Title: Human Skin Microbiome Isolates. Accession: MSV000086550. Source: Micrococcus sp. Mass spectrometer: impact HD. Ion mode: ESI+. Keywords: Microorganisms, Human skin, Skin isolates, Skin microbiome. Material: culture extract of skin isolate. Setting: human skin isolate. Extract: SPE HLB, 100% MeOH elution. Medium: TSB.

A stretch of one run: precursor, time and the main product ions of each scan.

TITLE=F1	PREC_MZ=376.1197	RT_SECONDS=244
# Ion m/z	Int.
120.0519	0.03
130.9723	0.06
140.0227	0.04
148.9839	0.05
167.0355	0.50
168.0394	0.10
185.0479	1.00
186.0520	0.10
194.0486	0.06
195.0317	0.10
213.0452	0.27
214.0470	0.04
223.0557	0.08
224.0606	0.03
312.1005	0.12
330.1118	0.51
331.1142	0.14
376.1219	0.07
$$$$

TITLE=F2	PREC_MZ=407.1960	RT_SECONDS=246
# Ion m/z	Int.
84.0443	0.02
120.0497	0.04
129.0711	0.02
136.0470	0.03
145.0749	0.01
197.1044	0.02
211.1236	0.01
213.0471	0.01
263.0655	0.04
264.0699	0.01
281.0769	0.01
308.1276	0.01
351.1313	0.17
352.1316	0.02
353.1485	0.01
405.2169	0.02
405.2516	0.03
407.1959	1.00
$$$$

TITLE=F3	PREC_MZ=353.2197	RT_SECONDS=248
# Ion m/z	Int.
117.0374	0.07
119.0559	0.09
124.0447	0.12
143.0589	0.08
159.0914	0.14
183.0528	0.09
185.1061	0.13
186.1109	0.08
195.0655	0.07
208.0911	0.33
223.0300	0.07
254.0981	0.20
261.0829	0.10
270.1678	0.10
310.2633	0.07
335.2066	0.13
351.2040	0.31
353.2202	1.00
$$$$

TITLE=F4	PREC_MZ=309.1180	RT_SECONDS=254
# Ion m/z	Int.
91.0185	0.09
93.0343	0.11
95.0504	0.06
115.0053	0.23
121.0004	0.05
121.0330	0.09
123.0505	0.06
129.0401	0.07
130.9733	0.06
137.0653	0.07
144.0503	0.05
148.9842	0.07
161.1076	0.05
163.0482	0.06
167.0636	0.06
177.1030	0.06
307.1781	0.11
309.1176	1.00
$$$$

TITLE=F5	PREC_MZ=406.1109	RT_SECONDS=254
# Ion m/z	Int.
167.0479	0.05
205.0558	0.07
206.0628	0.05
209.0506	0.05
233.0525	0.07
332.1060	0.06
333.1137	0.08
334.1226	1.00
335.1252	0.32
336.1280	0.03
345.1145	0.12
360.1029	0.08
361.1097	0.18
362.1179	0.30
363.1216	0.10
388.0988	0.09
389.1029	0.03
406.1107	0.69
$$$$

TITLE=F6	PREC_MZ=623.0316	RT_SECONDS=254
# Ion m/z	Int.
269.9209	0.05
289.9298	0.07
290.9142	0.04
331.9422	0.11
333.9395	0.04
351.9499	0.09
353.9448	0.05
393.9622	0.22
413.9695	0.14
415.9648	0.12
455.9831	0.18
457.9757	0.07
475.9896	0.21
477.9847	0.34
540.0030	1.00
541.0060	0.09
558.0148	0.31
623.0311	0.86
$$$$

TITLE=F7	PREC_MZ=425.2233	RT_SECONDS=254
# Ion m/z	Int.
112.9590	0.04
130.9722	0.20
148.9851	0.10
166.9980	0.04
185.0492	0.05
213.0444	0.05
246.1035	0.03
259.0795	0.12
260.0815	0.03
280.1278	0.14
313.1657	0.03
315.1159	0.03
333.1266	0.08
351.1432	0.09
352.1434	0.03
369.1513	0.05
407.2106	0.06
425.2224	1.00
$$$$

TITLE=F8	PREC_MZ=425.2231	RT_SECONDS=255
# Ion m/z	Int.
120.0499	0.03
130.9723	0.20
148.9839	0.09
166.9972	0.05
185.0482	0.06
195.0340	0.07
213.0468	0.04
246.1045	0.03
259.0785	0.13
280.1292	0.16
281.1345	0.04
315.1160	0.05
333.1292	0.16
351.1397	0.19
352.1456	0.03
369.1508	0.05
407.2110	0.04
425.2230	1.00
$$$$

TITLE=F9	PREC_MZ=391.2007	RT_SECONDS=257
# Ion m/z	Int.
86.0637	0.02
120.0511	0.02
129.0712	0.01
130.9728	0.03
187.0899	0.02
197.1062	0.04
209.0453	0.01
343.0940	0.02
389.2114	0.13
391.2007	1.00
$$$$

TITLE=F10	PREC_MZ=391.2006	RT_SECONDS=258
# Ion m/z	Int.
115.0546	0.02
119.0508	0.02
120.0512	0.04
130.9714	0.03
136.0815	0.02
145.0710	0.02
148.9859	0.05
159.0952	0.02
163.0875	0.02
166.9943	0.03
179.0838	0.02
211.1252	0.02
212.1201	0.02
213.0474	0.02
312.0670	0.02
373.1756	0.03
389.2113	0.26
391.2003	1.00
$$$$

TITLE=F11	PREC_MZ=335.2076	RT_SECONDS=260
# Ion m/z	Int.
109.0685	0.03
130.9720	0.10
145.0717	0.04
150.9856	0.04
259.0669	0.05
291.0896	0.04
317.1973	0.15
333.1554	0.13
333.1991	0.04
335.2080	1.00
$$$$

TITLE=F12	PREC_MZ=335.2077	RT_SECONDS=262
# Ion m/z	Int.
95.0498	0.06
110.0400	0.07
129.0381	0.06
145.0734	0.08
148.9822	0.09
174.1039	0.24
175.1027	0.05
187.0632	0.06
210.0620	0.06
217.0188	0.05
220.1143	0.25
317.1956	0.13
333.1584	0.13
333.1935	0.10
335.2082	1.00
$$$$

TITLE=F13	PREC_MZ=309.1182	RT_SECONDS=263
# Ion m/z	Int.
95.0509	0.05
140.0211	0.07
153.0258	0.05
167.0356	0.61
181.0514	0.04
185.0482	1.00
186.0529	0.11
189.1063	0.05
195.0329	0.05
209.0967	0.09
213.0457	0.26
221.0854	0.05
248.1008	0.21
266.1130	0.50
267.1180	0.06
295.0444	0.11
298.0318	0.06
309.1194	0.17
$$$$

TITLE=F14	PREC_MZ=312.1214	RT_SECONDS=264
# Ion m/z	Int.
107.0571	0.03
109.0693	0.03
121.0706	0.02
167.0356	0.45
168.0341	0.06
181.0533	0.06
185.0475	1.00
186.0508	0.10
195.0330	0.09
213.0454	0.22
221.0904	0.02
248.0993	0.15
266.1130	0.44
267.1149	0.05
268.0793	0.08
295.0465	0.13
296.0506	0.02
298.0334	0.06
$$$$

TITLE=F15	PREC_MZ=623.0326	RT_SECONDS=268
# Ion m/z	Int.
269.9219	0.06
287.9339	0.05
289.9294	0.09
290.9132	0.06
331.9427	0.14
351.9500	0.11
353.9460	0.05
393.9631	0.26
413.9696	0.16
415.9652	0.14
455.9823	0.22
457.9809	0.07
475.9888	0.23
477.9848	0.41
540.0040	1.00
541.0069	0.10
558.0142	0.34
623.0319	0.83
$$$$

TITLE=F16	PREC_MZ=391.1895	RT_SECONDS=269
# Ion m/z	Int.
107.0526	0.04
119.0550	0.03
120.0509	0.05
167.0272	0.05
210.0500	0.07
211.0598	0.22
212.0605	0.04
227.0521	0.04
318.1152	0.09
319.1188	0.04
335.1182	0.15
359.1577	0.38
360.1625	0.05
374.1803	0.58
375.1841	0.09
376.1795	0.04
389.2129	0.12
391.1878	1.00
$$$$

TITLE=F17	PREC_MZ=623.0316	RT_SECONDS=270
# Ion m/z	Int.
269.9212	0.05
289.9298	0.08
290.9125	0.05
329.9465	0.05
331.9429	0.14
351.9504	0.10
353.9458	0.06
393.9625	0.26
413.9691	0.15
415.9658	0.15
455.9830	0.22
457.9778	0.07
475.9894	0.23
477.9849	0.40
540.0037	1.00
541.0065	0.08
558.0145	0.35
623.0317	0.82
$$$$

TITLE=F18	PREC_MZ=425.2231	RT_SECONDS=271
# Ion m/z	Int.
98.9400	0.11
112.9580	0.09
130.9717	0.62
148.9854	0.49
166.9979	0.22
167.0365	0.06
185.0464	0.14
213.0443	0.13
223.0298	0.08
245.9224	0.05
259.0779	0.17
280.1300	0.75
281.1338	0.07
313.1658	0.06
331.9394	0.05
351.9445	0.07
415.9622	0.05
425.2242	1.00
$$$$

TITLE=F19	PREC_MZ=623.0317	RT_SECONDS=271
# Ion m/z	Int.
287.9342	0.05
289.9292	0.09
290.9145	0.05
331.9435	0.13
351.9487	0.09
353.9464	0.05
373.9568	0.05
393.9629	0.25
413.9691	0.15
415.9653	0.15
455.9810	0.22
457.9773	0.08
475.9891	0.25
477.9853	0.39
540.0042	1.00
541.0052	0.08
558.0152	0.32
623.0322	0.79
$$$$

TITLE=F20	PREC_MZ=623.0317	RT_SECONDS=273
# Ion m/z	Int.
125.9612	0.05
287.9318	0.05
289.9289	0.06
329.9471	0.04
331.9419	0.13
351.9501	0.09
353.9454	0.05
393.9619	0.24
413.9689	0.14
415.9654	0.14
455.9815	0.19
457.9775	0.06
475.9888	0.23
477.9840	0.38
540.0028	1.00
541.0056	0.09
558.0139	0.33
623.0315	0.85
$$$$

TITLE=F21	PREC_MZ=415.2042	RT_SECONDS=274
# Ion m/z	Int.
91.0184	0.08
103.0214	0.03
104.0272	0.02
107.0528	0.11
110.0350	0.02
115.0204	0.02
117.0380	0.04
119.0545	1.00
120.0572	0.13
129.0238	0.02
129.0720	0.02
130.9727	0.02
133.0352	0.04
135.0521	0.20
136.0548	0.02
148.9860	0.03
158.0350	0.01
171.0415	0.01
$$$$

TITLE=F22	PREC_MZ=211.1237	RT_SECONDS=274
# Ion m/z	Int.
70.0266	0.50
86.0608	0.25
92.9852	0.07
98.0260	0.68
114.0585	0.41
126.0497	0.08
127.0555	0.11
135.0631	0.09
137.0442	0.10
138.0985	0.87
148.9853	0.10
153.0385	0.10
154.0478	1.00
155.0525	0.20
155.1282	0.11
183.1261	0.30
194.0950	0.09
211.1238	0.72
$$$$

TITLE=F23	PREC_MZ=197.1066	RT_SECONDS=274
# Ion m/z	Int.
70.0261	0.37
72.0413	0.18
91.0204	0.05
95.0137	0.21
98.0259	0.61
98.9411	0.07
100.0416	0.17
120.9979	0.35
124.0814	0.41
141.1101	0.14
149.0332	0.10
152.0795	0.06
153.0406	0.15
154.0472	1.00
155.0502	0.08
169.1089	0.20
180.0779	0.07
197.1068	0.37
$$$$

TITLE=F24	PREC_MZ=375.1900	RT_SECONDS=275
# Ion m/z	Int.
154.9897	0.06
179.0291	0.09
194.0539	0.02
195.0618	0.05
211.0583	0.20
212.0628	0.03
287.0968	0.04
302.1203	0.07
315.1285	0.02
319.1234	0.12
320.1269	0.03
343.1622	0.68
344.1652	0.19
345.1628	0.04
358.1859	0.99
359.1896	0.28
360.1876	0.07
375.1896	1.00
$$$$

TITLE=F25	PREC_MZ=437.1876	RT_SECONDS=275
# Ion m/z	Int.
110.0376	0.01
130.9708	0.02
148.9846	0.01
166.9983	0.01
189.1418	0.01
211.0576	0.01
229.1342	0.01
303.1089	0.02
375.1871	0.05
376.1931	0.01
397.1724	0.40
398.1748	0.07
399.1695	0.02
412.1727	0.01
415.1830	0.07
416.1879	0.02
435.2632	0.02
437.1873	1.00
$$$$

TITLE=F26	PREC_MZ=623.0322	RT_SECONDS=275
# Ion m/z	Int.
269.9211	0.04
287.9339	0.04
289.9284	0.07
291.9245	0.04
331.9421	0.12
351.9509	0.09
373.9551	0.05
393.9622	0.21
413.9693	0.13
415.9658	0.13
455.9812	0.20
457.9778	0.06
475.9887	0.22
477.9852	0.37
540.0037	1.00
541.0074	0.09
558.0145	0.31
623.0315	0.86
$$$$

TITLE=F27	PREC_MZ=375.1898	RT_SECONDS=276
# Ion m/z	Int.
126.9914	0.03
154.9895	0.05
179.0286	0.10
194.0543	0.03
195.0617	0.05
211.0583	0.19
212.0620	0.03
287.0960	0.04
302.1195	0.06
319.1232	0.11
320.1280	0.03
343.1618	0.68
344.1655	0.19
345.1640	0.05
358.1859	0.98
359.1891	0.30
360.1867	0.06
375.1895	1.00
$$$$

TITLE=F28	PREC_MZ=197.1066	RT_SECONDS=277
# Ion m/z	Int.
70.0271	0.30
72.0414	0.20
93.0320	0.06
95.0164	0.13
98.0263	0.49
100.0411	0.07
120.9987	0.21
124.0823	0.46
126.0126	0.07
135.0644	0.06
137.0429	0.11
141.1106	0.10
152.0753	0.08
153.0390	0.25
154.0467	1.00
169.1075	0.39
180.0773	0.06
197.1053	0.44
$$$$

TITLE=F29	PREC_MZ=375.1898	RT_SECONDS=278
# Ion m/z	Int.
138.9932	0.03
154.9897	0.06
179.0289	0.09
195.0612	0.04
211.0583	0.19
212.0632	0.03
287.0971	0.04
302.1196	0.08
315.1301	0.03
319.1242	0.09
320.1268	0.03
343.1616	0.72
344.1652	0.20
345.1624	0.04
358.1862	1.00
359.1895	0.30
360.1854	0.06
375.1895	0.88
$$$$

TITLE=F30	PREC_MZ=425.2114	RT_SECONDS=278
# Ion m/z	Int.
130.9719	0.05
148.9855	0.03
166.9984	0.02
167.0354	0.10
185.0484	0.25
186.0517	0.04
195.0318	0.05
212.0620	0.01
213.0451	0.18
214.0488	0.03
248.1010	0.11
249.1027	0.03
266.1131	1.00
267.1167	0.24
268.1190	0.03
280.1284	0.05
281.1351	0.02
294.1092	0.04
$$$$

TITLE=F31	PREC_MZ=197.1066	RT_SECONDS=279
# Ion m/z	Int.
70.0266	0.43
72.0415	0.14
95.0147	0.07
98.0261	0.57
100.0408	0.08
111.9950	0.05
120.9991	0.07
124.0820	0.50
125.0856	0.09
132.9302	0.05
137.0437	0.05
141.1095	0.10
153.0384	0.12
153.1129	0.06
154.0474	1.00
169.1093	0.20
180.0739	0.06
197.1071	0.26
$$$$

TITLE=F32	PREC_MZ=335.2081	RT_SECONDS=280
# Ion m/z	Int.
95.0512	0.06
110.0414	0.07
148.9854	0.10
333.1907	0.10
335.2072	1.00
$$$$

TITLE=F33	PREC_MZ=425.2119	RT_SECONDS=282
# Ion m/z	Int.
98.9415	0.19
112.9582	0.18
130.9733	1.00
148.9847	0.95
166.9973	0.30
167.0346	0.15
185.0472	0.24
213.0477	0.23
247.9189	0.08
248.0985	0.14
266.1118	0.80
267.1185	0.22
280.1293	0.28
281.1354	0.09
331.9431	0.10
373.9568	0.10
393.9671	0.20
415.9696	0.09
$$$$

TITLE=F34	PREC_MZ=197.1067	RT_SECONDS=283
# Ion m/z	Int.
70.0255	0.53
72.0425	0.18
77.0009	0.12
91.0189	0.53
95.0142	0.09
98.0256	0.59
100.0432	0.16
105.0006	0.93
119.0190	0.52
124.0816	0.70
137.0466	0.08
141.1108	0.14
152.0776	0.08
153.0394	0.16
154.0471	1.00
169.1093	0.37
195.0887	0.07
197.1060	0.37
$$$$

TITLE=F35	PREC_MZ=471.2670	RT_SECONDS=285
# Ion m/z	Int.
70.0252	0.09
84.0455	0.09
110.0388	0.08
115.0531	0.08
116.0378	0.07
120.0504	0.13
129.0723	0.12
130.9711	0.17
136.0463	0.13
148.9854	0.16
166.9983	0.09
169.1085	0.07
223.0247	0.07
299.2435	1.00
300.2489	0.37
353.1574	0.07
405.1537	0.06
469.2000	0.07
$$$$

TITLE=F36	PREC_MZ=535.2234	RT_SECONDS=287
# Ion m/z	Int.
120.0504	0.05
129.0734	0.07
130.9715	0.04
148.9839	0.05
217.1138	0.04
263.1202	0.05
351.1176	0.04
405.1559	0.21
423.1645	0.17
443.1702	0.14
444.1731	0.05
461.1825	1.00
462.1848	0.26
463.1833	0.07
479.1935	0.28
480.1978	0.12
532.3694	0.07
533.3753	0.16
$$$$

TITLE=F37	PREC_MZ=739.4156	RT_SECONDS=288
# Ion m/z	Int.
70.0260	0.20
102.0203	0.46
115.0546	0.99
136.0473	0.88
198.1028	0.32
226.0998	1.00
227.1028	0.20
231.0779	0.23
249.1420	0.19
268.2458	0.22
302.1244	0.20
398.2827	0.36
399.2903	0.22
540.7704	0.21
541.2676	0.24
644.0131	1.00
737.5026	0.24
739.4161	0.31
$$$$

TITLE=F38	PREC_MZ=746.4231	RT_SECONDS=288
# Ion m/z	Int.
70.0258	0.14
86.0594	0.16
102.0214	0.16
115.0553	0.57
136.0474	0.33
198.1026	0.26
226.1000	1.00
231.0797	0.17
254.2321	0.22
356.2667	0.11
384.2668	0.37
389.1739	0.16
461.1812	0.12
554.7811	0.16
622.0391	0.12
732.9200	0.12
737.9177	0.12
746.4208	0.17
$$$$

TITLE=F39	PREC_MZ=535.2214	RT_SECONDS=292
# Ion m/z	Int.
129.0736	0.10
148.9835	0.08
169.1078	0.14
226.1338	0.09
263.1201	0.12
280.1320	0.13
405.1550	0.35
423.1638	0.30
441.1735	0.09
443.1718	0.39
444.1748	0.14
461.1822	1.00
462.1870	0.41
463.1787	0.13
479.1908	0.33
480.1956	0.14
532.3700	0.10
533.3754	0.61
$$$$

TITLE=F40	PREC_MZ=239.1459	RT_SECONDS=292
# Ion m/z	Int.
86.9712	0.06
95.0148	0.07
112.9953	0.05
126.0001	0.24
130.9733	0.16
139.0101	0.07
239.1472	1.00
$$$$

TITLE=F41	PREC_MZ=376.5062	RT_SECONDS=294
# Ion m/z	Int.
81.0317	0.02
85.0653	0.03
95.0493	0.03
97.0675	0.02
98.9503	0.05
109.0685	0.03
112.9603	0.03
130.9732	0.07
148.9849	0.09
154.9836	0.11
166.9975	0.04
211.1259	0.02
223.0300	0.06
255.2151	1.00
256.2191	0.19
318.2307	0.07
320.2381	0.03
374.3139	0.08
$$$$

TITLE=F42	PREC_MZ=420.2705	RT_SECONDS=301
# Ion m/z	Int.
88.9696	0.05
106.9839	0.13
119.9802	0.21
121.9959	0.11
130.9725	0.24
132.0180	0.09
133.0013	0.05
148.9854	0.18
166.9977	0.13
179.0136	1.00
180.0161	0.15
196.0410	0.21
242.2301	0.07
266.2324	0.07
299.2439	0.10
312.2412	0.26
313.2446	0.10
344.2154	0.10
$$$$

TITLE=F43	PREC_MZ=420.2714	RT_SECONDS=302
# Ion m/z	Int.
88.9694	0.07
106.9837	0.09
119.9806	0.19
121.9958	0.12
130.9720	0.15
132.0185	0.06
133.0028	0.07
148.9848	0.14
160.0167	0.06
179.0136	1.00
180.0168	0.12
196.0408	0.17
242.2302	0.07
266.2329	0.07
299.2449	0.11
312.2407	0.28
313.2426	0.06
344.2156	0.06
$$$$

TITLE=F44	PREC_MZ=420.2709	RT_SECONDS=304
# Ion m/z	Int.
88.9693	0.06
106.9840	0.09
119.9805	0.18
121.9970	0.09
130.9724	0.16
132.0194	0.07
133.0023	0.06
148.9855	0.11
150.0313	0.05
166.9991	0.07
179.0136	1.00
181.0125	0.06
196.0424	0.26
266.2290	0.07
299.2424	0.09
312.2403	0.18
313.2446	0.06
344.2114	0.07
$$$$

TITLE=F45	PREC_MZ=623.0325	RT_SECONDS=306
# Ion m/z	Int.
269.9217	0.05
289.9295	0.08
290.9131	0.06
331.9427	0.15
351.9502	0.10
353.9448	0.05
373.9567	0.06
393.9622	0.26
413.9691	0.16
415.9643	0.16
455.9825	0.21
457.9774	0.07
475.9891	0.25
477.9852	0.43
540.0037	1.00
541.0076	0.08
558.0143	0.34
623.0313	0.77
$$$$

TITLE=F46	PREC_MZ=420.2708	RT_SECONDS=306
# Ion m/z	Int.
88.9688	0.10
98.9403	0.12
106.9818	0.11
119.9801	0.20
121.9964	0.11
130.9716	0.63
133.0025	0.13
148.9849	0.59
160.0167	0.09
166.9972	0.24
179.0134	1.00
180.0193	0.15
196.0406	0.26
266.2311	0.14
299.2430	0.15
312.2393	0.32
313.2442	0.09
344.2159	0.11
$$$$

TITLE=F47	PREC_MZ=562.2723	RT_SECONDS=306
# Ion m/z	Int.
127.0568	0.04
136.0446	0.04
148.9847	0.05
155.0571	0.03
157.0753	0.04
263.1342	0.06
264.1246	0.04
283.2496	1.00
284.2519	0.24
285.2568	0.08
371.1898	0.04
380.2218	0.04
397.2375	0.05
471.1985	0.04
489.2070	0.05
490.2317	0.04
560.3240	0.04
$$$$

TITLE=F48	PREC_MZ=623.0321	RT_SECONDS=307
# Ion m/z	Int.
287.9334	0.05
289.9299	0.08
290.9131	0.05
329.9473	0.05
331.9429	0.14
351.9500	0.10
393.9631	0.26
395.9589	0.05
413.9705	0.16
415.9654	0.15
455.9824	0.22
457.9768	0.08
475.9887	0.22
477.9844	0.38
540.0035	1.00
541.0074	0.08
558.0152	0.34
623.0323	0.82
$$$$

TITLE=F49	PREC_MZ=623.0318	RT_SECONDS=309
# Ion m/z	Int.
269.9227	0.05
289.9292	0.08
290.9133	0.05
329.9465	0.04
331.9413	0.15
351.9514	0.07
353.9456	0.05
393.9629	0.25
413.9707	0.15
415.9651	0.14
455.9825	0.18
457.9778	0.07
475.9896	0.22
477.9847	0.37
540.0038	1.00
541.0069	0.08
558.0147	0.33
623.0317	0.78
$$$$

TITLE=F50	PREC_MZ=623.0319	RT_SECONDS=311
# Ion m/z	Int.
269.9204	0.05
287.9329	0.05
289.9294	0.07
331.9423	0.12
351.9502	0.09
353.9448	0.06
373.9547	0.05
393.9623	0.23
413.9696	0.15
415.9658	0.14
455.9835	0.20
457.9790	0.06
475.9889	0.21
477.9850	0.38
540.0037	1.00
541.0058	0.09
558.0151	0.32
623.0315	0.75
$$$$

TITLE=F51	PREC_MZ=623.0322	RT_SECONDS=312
# Ion m/z	Int.
269.9217	0.05
289.9287	0.08
290.9130	0.05
329.9461	0.05
331.9431	0.13
351.9486	0.09
353.9466	0.05
393.9628	0.25
413.9694	0.15
415.9665	0.15
455.9816	0.20
457.9792	0.07
475.9886	0.22
477.9853	0.41
540.0035	1.00
541.0057	0.08
558.0146	0.34
623.0317	0.87
$$$$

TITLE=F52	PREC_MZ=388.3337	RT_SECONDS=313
# Ion m/z	Int.
70.0260	0.02
81.0355	0.02
84.0443	0.02
88.0381	0.05
109.0684	0.02
114.0586	0.04
123.0878	0.02
130.9693	0.03
132.0728	0.73
133.0745	0.04
148.9845	0.02
150.0843	0.06
166.9953	0.02
271.0651	0.02
283.2488	1.00
284.2519	0.20
285.2532	0.04
388.3320	0.12
$$$$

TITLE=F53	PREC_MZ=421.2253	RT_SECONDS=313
# Ion m/z	Int.
98.9410	0.12
112.9595	0.26
130.9729	1.00
146.9532	0.39
148.9846	0.84
166.9981	0.41
211.1261	0.19
221.0358	0.12
223.0308	0.14
247.9183	0.12
321.1330	0.38
331.9390	0.12
350.9428	0.12
351.9469	0.12
393.9657	0.16
413.9719	0.12
419.1767	0.48
421.2264	0.23
$$$$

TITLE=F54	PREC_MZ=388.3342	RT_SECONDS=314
# Ion m/z	Int.
88.0400	0.05
114.0588	0.08
130.9706	0.15
132.0712	0.95
133.0733	0.07
148.9853	0.09
150.0913	0.06
166.9966	0.07
169.0699	0.07
283.2489	1.00
284.2519	0.15
388.3369	0.12
$$$$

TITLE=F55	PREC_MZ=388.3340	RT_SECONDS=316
# Ion m/z	Int.
70.0261	0.07
85.0647	0.05
88.0392	0.07
114.0575	0.08
115.0631	0.04
130.9706	0.10
132.0718	0.55
148.9840	0.10
150.0849	0.07
191.0014	0.04
223.0386	0.04
225.0239	0.06
283.2492	1.00
284.2531	0.16
370.0683	0.07
388.3317	0.20
$$$$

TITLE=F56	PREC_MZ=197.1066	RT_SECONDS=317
# Ion m/z	Int.
70.0269	0.27
72.0414	0.13
98.0262	0.44
100.0429	0.06
109.0419	0.05
111.9932	0.06
124.0818	0.23
126.0132	0.05
135.0632	0.04
141.1109	0.10
153.0379	0.20
154.0471	1.00
169.1081	0.29
180.0791	0.05
197.1082	0.28
$$$$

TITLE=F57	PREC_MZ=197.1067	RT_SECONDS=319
# Ion m/z	Int.
70.0262	0.49
72.0426	0.19
92.9850	0.10
98.0254	0.55
100.0418	0.14
109.0579	0.05
124.0820	0.35
127.0556	0.08
132.9309	0.06
141.1104	0.10
153.0379	0.26
154.0477	1.00
155.0514	0.09
169.1084	0.28
195.0934	0.05
197.1072	0.34
$$$$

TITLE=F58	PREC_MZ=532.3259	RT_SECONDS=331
# Ion m/z	Int.
102.0573	0.16
120.0495	0.05
171.0519	0.04
226.1390	0.04
263.1226	0.04
311.2821	1.00
312.2846	0.20
313.2776	0.04
408.3375	0.11
409.3387	0.04
529.3517	0.07
530.3660	0.04
532.3266	0.21
$$$$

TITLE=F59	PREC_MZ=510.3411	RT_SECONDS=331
# Ion m/z	Int.
120.0518	0.03
130.9716	0.03
164.1050	0.04
169.0796	0.03
171.0357	0.03
206.0649	0.04
244.0643	0.04
252.0680	0.04
261.1061	0.04
283.2486	0.03
309.2667	0.04
311.2817	1.00
312.2852	0.23
453.2109	0.03
$$$$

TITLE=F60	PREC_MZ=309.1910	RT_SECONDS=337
# Ion m/z	Int.
307.3000	1.00
309.1938	0.66
$$$$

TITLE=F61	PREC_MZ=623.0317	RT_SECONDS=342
# Ion m/z	Int.
289.9298	0.08
290.9139	0.05
291.9241	0.05
331.9434	0.12
351.9507	0.10
353.9453	0.05
373.9560	0.05
393.9631	0.23
413.9707	0.15
415.9650	0.14
455.9825	0.21
457.9769	0.07
475.9889	0.24
477.9853	0.38
540.0037	1.00
541.0074	0.09
558.0143	0.33
623.0314	0.67
$$$$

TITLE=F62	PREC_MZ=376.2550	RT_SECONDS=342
# Ion m/z	Int.
86.0239	0.15
91.0203	0.04
104.0198	0.04
116.0323	0.03
117.0384	0.24
119.0547	0.73
120.0570	0.04
131.0558	0.13
133.0018	0.03
143.0581	0.04
145.0739	1.00
146.0772	0.10
157.0734	0.07
159.0907	0.43
160.0972	0.03
171.0928	0.03
185.1083	0.05
376.2510	0.08
$$$$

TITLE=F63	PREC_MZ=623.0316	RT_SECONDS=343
# Ion m/z	Int.
125.9614	0.06
289.9284	0.09
290.9146	0.05
329.9469	0.05
331.9431	0.14
351.9490	0.09
353.9449	0.05
393.9626	0.24
413.9707	0.17
415.9660	0.14
455.9813	0.19
457.9785	0.07
475.9898	0.24
477.9847	0.40
540.0038	1.00
541.0054	0.09
558.0149	0.33
623.0314	0.81
$$$$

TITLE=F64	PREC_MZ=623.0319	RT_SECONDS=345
# Ion m/z	Int.
269.9220	0.05
289.9290	0.09
290.9130	0.05
331.9433	0.15
351.9494	0.08
353.9466	0.05
373.9557	0.05
393.9633	0.24
413.9702	0.16
415.9656	0.14
455.9828	0.19
457.9773	0.07
475.9893	0.23
477.9853	0.43
540.0038	1.00
541.0057	0.08
558.0151	0.32
623.0322	0.75
$$$$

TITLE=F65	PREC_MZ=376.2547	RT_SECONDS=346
# Ion m/z	Int.
86.0243	0.20
104.0181	0.08
117.0387	0.15
119.0549	0.76
120.0550	0.07
130.9728	0.05
133.0017	0.05
145.0741	1.00
146.0752	0.06
148.9838	0.10
150.0334	0.04
157.0749	0.04
159.0911	0.48
166.9988	0.05
173.1040	0.05
187.1241	0.06
204.1512	0.06
376.2527	0.10
$$$$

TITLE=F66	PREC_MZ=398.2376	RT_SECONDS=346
# Ion m/z	Int.
157.0773	0.09
398.2386	1.00
$$$$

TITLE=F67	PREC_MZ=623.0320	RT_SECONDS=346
# Ion m/z	Int.
269.9193	0.05
289.9285	0.07
331.9428	0.12
333.9363	0.05
351.9500	0.09
353.9447	0.05
393.9622	0.25
395.9604	0.05
413.9696	0.16
415.9662	0.12
455.9814	0.20
457.9773	0.07
475.9882	0.23
477.9845	0.39
540.0035	1.00
541.0063	0.08
558.0150	0.35
623.0312	0.76
$$$$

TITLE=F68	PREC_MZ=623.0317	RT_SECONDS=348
# Ion m/z	Int.
269.9211	0.05
287.9327	0.05
289.9297	0.08
331.9430	0.12
351.9508	0.09
353.9461	0.06
393.9628	0.23
395.9579	0.05
413.9702	0.14
415.9643	0.13
455.9821	0.21
457.9785	0.06
475.9890	0.24
477.9846	0.38
540.0039	1.00
541.0074	0.09
558.0147	0.32
623.0318	0.71
$$$$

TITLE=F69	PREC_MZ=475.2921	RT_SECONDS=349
# Ion m/z	Int.
129.0736	0.02
251.0300	1.00
252.0327	0.19
253.0317	0.02
269.0438	0.02
307.0966	0.83
308.0990	0.20
309.1058	0.02
363.1626	0.63
364.1636	0.20
365.1612	0.04
419.2262	0.04
$$$$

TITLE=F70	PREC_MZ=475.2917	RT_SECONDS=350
# Ion m/z	Int.
147.0892	0.05
251.0298	1.00
252.0338	0.13
269.0377	0.02
299.0433	0.02
307.0959	0.92
308.0990	0.22
309.1127	0.03
363.1624	0.71
364.1654	0.23
365.1713	0.03
419.2275	0.02
$$$$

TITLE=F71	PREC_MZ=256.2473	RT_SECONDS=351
# Ion m/z	Int.
74.0213	0.02
88.0396	0.12
102.0588	0.06
107.0595	0.02
116.0754	0.05
130.0919	0.03
144.1099	0.02
155.0322	0.02
158.1298	0.02
200.1784	0.03
256.2469	1.00
$$$$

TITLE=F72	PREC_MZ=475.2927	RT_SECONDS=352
# Ion m/z	Int.
251.0305	1.00
252.0341	0.17
253.0369	0.02
269.0412	0.02
307.0964	0.75
308.0982	0.17
309.1057	0.02
363.1614	0.65
364.1659	0.17
365.1697	0.03
381.1705	0.02
419.2256	0.03
$$$$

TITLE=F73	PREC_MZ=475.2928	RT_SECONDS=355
# Ion m/z	Int.
251.0296	1.00
252.0320	0.13
307.0954	0.84
308.1000	0.21
363.1620	0.61
364.1665	0.10
419.2218	0.05
472.3304	0.03
$$$$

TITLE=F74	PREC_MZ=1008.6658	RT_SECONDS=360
# Ion m/z	Int.
86.0599	0.11
227.1571	0.33
229.1000	0.15
324.2049	0.14
328.1772	0.17
342.2186	0.23
360.2040	0.13
437.2956	0.15
441.2648	0.41
455.3086	0.28
554.3599	0.17
568.3897	0.30
667.4483	0.13
685.4514	1.00
686.4534	0.33
895.5786	0.13
991.6666	0.11
1008.6642	0.75
$$$$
